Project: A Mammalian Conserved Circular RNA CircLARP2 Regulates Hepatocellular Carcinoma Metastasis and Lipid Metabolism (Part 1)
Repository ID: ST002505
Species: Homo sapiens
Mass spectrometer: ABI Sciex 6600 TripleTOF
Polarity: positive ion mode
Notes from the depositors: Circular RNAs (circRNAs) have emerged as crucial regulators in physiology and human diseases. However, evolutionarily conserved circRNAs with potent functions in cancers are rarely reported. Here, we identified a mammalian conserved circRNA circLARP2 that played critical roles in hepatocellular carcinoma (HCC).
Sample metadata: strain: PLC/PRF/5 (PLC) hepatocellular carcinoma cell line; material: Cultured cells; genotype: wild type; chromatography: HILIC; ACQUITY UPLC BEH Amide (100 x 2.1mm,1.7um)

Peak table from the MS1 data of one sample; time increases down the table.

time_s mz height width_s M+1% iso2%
649 1580.192 1.0e7 9 60 -
649 1554.175 9.0e6 9 112 -
649 891.594 6.5e6 6 47 -
649 834.597 6.4e6 14 52 -
649 1566.181 5.6e6 6 97 75
649 610.526 5.2e6 7 - -
649 1630.213 4.9e6 5 81 69
649 364.260 4.6e6 12 - -
649 1528.160 4.6e6 8 87 -
649 1516.162 3.4e6 9 - -
650 815.624 1.9e7 11 19 -
650 908.620 1.1e7 6 - -
650 1544.192 5.6e6 10 86 -
650 1592.199 3.6e6 6 116 85
650 706.537 3.1e6 21 - -
651 1560.193 2.1e7 8 80 41
651 756.552 8.0e6 8 47 -
651 874.630 5.6e6 8 - -
651 1586.205 5.5e6 6 103 -
651 716.556 5.3e6 22 49 -
651 1542.181 4.8e6 11 82 -
651 1468.074 4.0e6 5 93 -
651 1481.125 2.0e6 4 - -
652 758.567 1.4e7 19 - -
652 1444.071 6.6e6 6 91 -
652 585.523 5.5e6 8 - -
652 909.623 4.5e6 7 - -
653 546.523 1.7e7 6 48 -
653 848.614 1.4e7 5 54 -
653 745.622 6.6e6 7 61 -
653 816.575 6.6e6 15 57 -
653 313.273 5.0e6 9 - -
653 1466.108 4.8e6 10 - -
653 703.573 4.4e6 22 - -
653 1513.132 3.8e6 7 - -
653 262.252 2.9e6 5 - -
653 740.518 1.6e7 7 58 -
653 1458.052 6.0e6 3 109 -
653 564.533 4.5e6 6 - -
653 1507.142 4.3e6 6 - -
653 764.609 2.5e6 5 - -
654 736.542 2.1e7 6 54 -
654 710.592 1.8e7 6 48 -
654 728.602 1.1e7 8 51 -
654 549.542 3.6e6 6 - -
654 798.595 2.7e7 7 60 -
654 723.509 1.9e7 6 42 13
654 1478.113 1.7e7 6 90 40
654 1531.148 1.0e7 8 53 29
654 552.331 1.0e7 4 - -
654 1406.056 6.9e6 5 83 -
654 339.289 6.0e6 12 - -
654 439.202 5.1e6 3 - -
654 1342.925 4.6e6 5 - -
654 547.507 4.4e6 7 - -
655 1492.130 2.0e7 5 102 42
655 551.328 1.6e7 6 - -
655 308.294 1.3e7 11 29 -
655 1506.135 1.2e7 6 - -
655 495.265 1.1e7 5 38 -
655 1539.152 4.6e6 3 - -
655 1381.984 4.4e6 6 - -
655 707.491 2.8e6 5 - -
656 824.611 1.4e7 11 70 -
656 548.539 8.7e6 9 - -
656 759.571 7.8e6 17 - -
656 1542.146 6.2e6 6 - -
656 832.620 5.2e6 4 - -
656 851.632 4.0e6 12 - -
656 1456.071 3.6e6 4 142 -
657 1530.147 1.3e7 10 - -
657 1554.146 6.4e6 7 123 -
658 1543.148 6.6e6 7 57 -
658 1564.162 5.0e6 4 - -
658 1483.088 3.5e6 7 - -
658 1558.169 2.6e6 6 - -
659 1536.097 2.2e7 4 92 84
659 341.305 6.5e6 8 - -
659 1562.109 6.0e6 4 98 -
659 1581.166 2.9e6 4 - -
660 657.581 5.6e6 9 - -
660 806.566 3.3e6 17 - -
661 653.549 2.8e7 6 47 16
661 1478.149 9.3e6 6 - -
661 850.629 6.1e6 13 - -
661 1471.092 4.7e6 9 - -
661 1484.932 3.7e6 4 - -
661 1496.097 2.2e6 3 - -
662 862.630 2.4e7 8 57 23
662 1504.165 1.7e7 7 106 -
662 714.541 1.4e7 9 42 -
662 1530.178 1.4e7 8 - -
662 766.534 9.4e6 10 64 -
662 740.553 8.3e6 9 45 -
662 1466.148 5.3e6 3 - -
662 1510.084 2.9e6 9 - -
662 876.645 2.7e6 6 - -
662 1466.907 2.3e7 6 83 39
662 772.642 3.5e6 3 - -
663 478.328 5.5e6 7 - -
